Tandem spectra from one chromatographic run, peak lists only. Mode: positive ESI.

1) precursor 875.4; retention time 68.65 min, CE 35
**dominant (> 40 %)** 712.1 589.0 829.2 830.9 505.0 795.5 694.7 842.7 856.7 551.3 533.3 616.5
**intermediate (10–40 %)** 817.2 857.5 342.9 631.3 745.3 694.0 425.4

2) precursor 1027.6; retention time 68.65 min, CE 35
**dominant (> 40 %)** 477.2 934.7 1018.6 830.7 395.4 683.7 725.8 389.3 720.4 1010.6 947.9 807.8 866.6 906.4
**intermediate (10–40 %)** 806.1 545.9 950.6 992.3 766.6

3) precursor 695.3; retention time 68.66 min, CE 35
**dominant (> 40 %)** 533.4
**intermediate (10–40 %)** 676.4 677.4 659.1 621.2 515.3 427.1 412.3 649.2 651.5
**minor (≤ 10 %)** 641.5 469.4 365.4 311.2 211.2 429.1 519.3 447.3 614.1 523.7 199.4 611.0 487.1 601.5 551.4 229.2 291.1 508.7 542.8 255.3 341.2 560.9 285.3 352.5 325.1 303.2

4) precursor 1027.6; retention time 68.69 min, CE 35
**dominant (> 40 %)** 969.2 847.6 865.4 499.5 1009.3 881.3 354.4
**intermediate (10–40 %)** 983.7 418.5 701.6 706.7 923.3 473.7 1009.9 717.6 811.8

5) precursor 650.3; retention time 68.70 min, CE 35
**dominant (> 40 %)** 249.0 410.7 230.9 392.9
**intermediate (10–40 %)** 446.1 631.9 205.0 562.3 305.2 428.7 627.7 591.0 606.1
**minor (≤ 10 %)** 614.7 348.9 309.4 213.1 514.0 329.9 310.4 378.5 247.5 519.6 253.3 303.0 391.2 335.3 548.2 613.0 411.3 587.1 239.3 600.5 251.4 221.9 475.6

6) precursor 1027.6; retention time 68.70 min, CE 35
**dominant (> 40 %)** 984.4 1010.5 966.4
**intermediate (10–40 %)** 516.1 718.6 714.3 683.3 788.3 882.7 656.3 313.1 794.7 559.6 701.3

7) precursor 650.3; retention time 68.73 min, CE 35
**dominant (> 40 %)** 248.8 392.9 410.7
**intermediate (10–40 %)** 230.8 205.1 446.0 357.1 632.2 375.1
**minor (≤ 10 %)** 566.3 493.5 366.1 631.5 548.3 549.4 253.4 417.3 569.0 338.5 621.0 618.5 540.0 635.1 221.3 213.1 491.5 591.3 335.2 476.3 241.0 636.1 589.8 243.0 184.9 271.2 470.8

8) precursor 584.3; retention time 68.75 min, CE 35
**dominant (> 40 %)** 297.1
**intermediate (10–40 %)** 298.1 565.3 299.1
**minor (≤ 10 %)** 566.3 269.2 539.4 209.1 300.2 540.3 237.1 270.1 253.1 567.3 510.2 523.3 238.1 227.2 524.4 285.2 210.2 466.3 568.1

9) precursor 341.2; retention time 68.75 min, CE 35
**dominant (> 40 %)** 325.2
**minor (≤ 10 %)** 307.3 326.3

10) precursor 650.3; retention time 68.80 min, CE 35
**dominant (> 40 %)** 249.0 392.9
**intermediate (10–40 %)** 230.9 410.9 205.2 374.7
**minor (≤ 10 %)** 446.1 248.3 453.1 222.2 416.9 399.0 410.2 313.4 356.9 375.4 633.6 295.1 270.9 266.9 331.4 514.3 632.3 548.3 212.5 512.0 518.9 366.9 494.4 237.0 556.5 549.8 606.2 311.0 297.8 428.9

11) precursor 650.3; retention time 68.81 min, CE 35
**dominant (> 40 %)** 248.8 633.5 250.0 393.0 230.9 411.8
**intermediate (10–40 %)** 632.6 637.5 393.9 410.3 563.3 231.9 454.1 337.7 584.5 411.2 376.1 519.3 446.0 589.5 461.2 606.5 355.1 228.3 214.0 447.2 491.4 590.2 436.4 641.9 205.3
**minor (≤ 10 %)** 435.3 212.9 478.3 325.4 265.4

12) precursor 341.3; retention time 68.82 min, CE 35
**dominant (> 40 %)** 325.2
**minor (≤ 10 %)** 307.2 269.1 247.3

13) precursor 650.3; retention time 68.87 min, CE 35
**dominant (> 40 %)** 248.8 231.0 633.3 393.2
**intermediate (10–40 %)** 250.0 393.9 412.0 410.9 563.3 206.2 632.3 363.2 445.8 587.4 319.4 454.3 407.2 591.3 232.0 392.5 222.2 553.4 607.1 297.8 605.3 463.3 266.8 503.2 467.1
**minor (≤ 10 %)** 617.1 597.8 619.2 254.1 615.2 505.0 471.5

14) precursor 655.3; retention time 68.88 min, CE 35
**dominant (> 40 %)** 451.1
**intermediate (10–40 %)** 407.2 611.4
**minor (≤ 10 %)** 449.2 433.1 389.2 347.2 365.2 637.0

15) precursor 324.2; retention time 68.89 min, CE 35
**dominant (> 40 %)** 268.1
**minor (≤ 10 %)** 212.1 306.2 222.1

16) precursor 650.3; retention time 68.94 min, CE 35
**dominant (> 40 %)** 411.1 248.9 633.6
**intermediate (10–40 %)** 632.6 250.0 393.0 393.8 447.0 459.4 615.6 412.0 332.7 642.7 213.0 394.5 401.2 232.0 435.8 502.9 407.4 410.2 206.2 561.1
**minor (≤ 10 %)** 619.4 607.3 230.8 314.2 579.8 446.1 363.0 205.2 563.2 417.3 224.3 423.1 591.5

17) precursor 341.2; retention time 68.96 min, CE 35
**dominant (> 40 %)** 325.3
**minor (≤ 10 %)** 324.7 307.2 240.2

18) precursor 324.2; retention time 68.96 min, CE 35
**dominant (> 40 %)** 268.1
**minor (≤ 10 %)** 212.0 306.2 278.2

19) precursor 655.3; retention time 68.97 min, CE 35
**dominant (> 40 %)** 451.1
**intermediate (10–40 %)** 611.4 407.2
**minor (≤ 10 %)** 449.2 347.1 433.1 389.2 569.4 405.4 637.3 581.4 638.4 451.7

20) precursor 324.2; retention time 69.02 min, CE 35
**dominant (> 40 %)** 268.1
**minor (≤ 10 %)** 212.1 278.2 306.1 151.0

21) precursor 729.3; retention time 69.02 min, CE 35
**dominant (> 40 %)** 710.9 711.5 693.1
**intermediate (10–40 %)** 597.4 328.1 688.9 706.9 566.8 381.3 720.6 479.1 545.3 675.5 548.9 657.3 351.4 485.2 373.6 409.6
**minor (≤ 10 %)** 415.3 557.0 579.0 563.4 460.7 446.5 463.3 228.9 687.7 571.2 327.1 319.0 353.5 311.1 643.3 649.3 289.4

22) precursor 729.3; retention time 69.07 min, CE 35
**dominant (> 40 %)** 711.3 693.0
**intermediate (10–40 %)** 675.2 447.4 401.1 705.1 353.1 649.5 555.5 656.9 712.0 607.2 439.1 595.4 469.7 519.6 528.1 477.2 329.4 341.3 276.8 567.4 694.2 657.6 531.1 371.2 655.2 445.3 631.3 407.2 684.4 571.0 313.2 278.9 421.6 594.3

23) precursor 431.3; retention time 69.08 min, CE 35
**dominant (> 40 %)** 413.3 395.3
**intermediate (10–40 %)** 285.3 257.4 283.2 412.5 369.1 377.3 301.2 173.1 302.8 265.2 385.2 227.3 327.1 159.0
**minor (≤ 10 %)** 255.2 325.4 189.1 267.3 201.2 149.1 187.1 197.2 284.5 351.2 397.4 217.0 343.1 209.2 293.1 241.3 311.3 225.1 281.1 165.1

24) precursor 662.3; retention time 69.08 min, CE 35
**dominant (> 40 %)** 217.1
**intermediate (10–40 %)** 644.1 447.1 325.1 429.3 383.3 248.9 356.5 278.0 626.7 491.5 523.3 539.7 235.1 631.3 227.2 343.3 335.6
**minor (≤ 10 %)** 621.2 382.3 506.1 570.0 543.6 461.1 588.5 414.1 231.2 490.1 378.1 403.1 602.6 600.9 647.2 573.8 576.2 645.0

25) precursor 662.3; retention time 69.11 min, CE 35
**dominant (> 40 %)** 217.1 644.5 465.2 447.2
**intermediate (10–40 %)** 231.1 429.4 498.2 543.4 630.2 307.4 252.8
**minor (≤ 10 %)** 218.2 643.7 500.3 527.6 571.9 588.4 411.0 221.2 239.0 648.7 451.1 615.9 234.8 283.2 375.0 456.6 499.4 626.4 343.2 275.5 368.1 284.6 397.2 441.0 297.4

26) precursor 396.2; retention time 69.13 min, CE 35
**dominant (> 40 %)** 298.3
**intermediate (10–40 %)** 378.2 280.3
**minor (≤ 10 %)** 379.3 377.2 263.3 262.3 245.2 242.2 137.0 233.1 148.3 237.2

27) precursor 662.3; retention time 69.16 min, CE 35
**dominant (> 40 %)** 217.1
**intermediate (10–40 %)** 248.7 499.7 429.3 235.2 230.8 465.3
**minor (≤ 10 %)** 236.2 260.7 253.4 313.1 644.0 627.3 483.4 289.2 393.1 215.3 625.6 403.5 563.3 343.3 375.0 615.3 447.5 283.2 361.0 581.6 543.5 328.3 205.1 227.4 315.5 425.9 238.9 298.4 376.2

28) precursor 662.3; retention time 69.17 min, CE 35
**dominant (> 40 %)** 218.2 645.2 217.2 430.0
**intermediate (10–40 %)** 466.3 551.1 482.9 231.1 575.5 309.4 627.3 377.2 235.3 395.2 576.6 477.6 329.2
**minor (≤ 10 %)** 250.2 589.2 451.6 533.1 252.2 441.1 373.0 524.3 387.3 344.2 249.0 429.3 647.3 602.0 255.2 563.2 253.2 343.3 289.4

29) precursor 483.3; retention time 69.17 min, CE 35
**dominant (> 40 %)** 465.4 422.7
**intermediate (10–40 %)** 464.5 441.8 429.0 447.3 421.0 311.0 363.3 444.6 394.8
**minor (≤ 10 %)** 345.3 349.2 177.9 217.4 266.0 309.4 325.2 261.0 427.4 280.7 433.4 439.0 329.4 185.3 404.8 445.7 202.3 389.3 411.3 437.3 307.2 262.1 351.3 238.9 454.8

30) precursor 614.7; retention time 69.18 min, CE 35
**dominant (> 40 %)** 328.2 596.2 597.0 397.3 554.4
**intermediate (10–40 %)** 578.7 467.3 517.9 483.1 434.3 510.3 367.5 492.5 325.3 527.4 415.0 580.3 484.5 355.1 371.5 287.2 307.4 282.0 551.2 306.4 247.0 532.3 373.4 381.2 459.1 374.1 413.3 337.1 204.8 368.1 423.1

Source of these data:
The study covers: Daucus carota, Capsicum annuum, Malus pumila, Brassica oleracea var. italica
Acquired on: LTQ-FT (Thermo Fisher Scientific)
Sample: tissue: fruit; organism: Capsicum annuum; isolate: KDRI2022_SE62_KP008
Data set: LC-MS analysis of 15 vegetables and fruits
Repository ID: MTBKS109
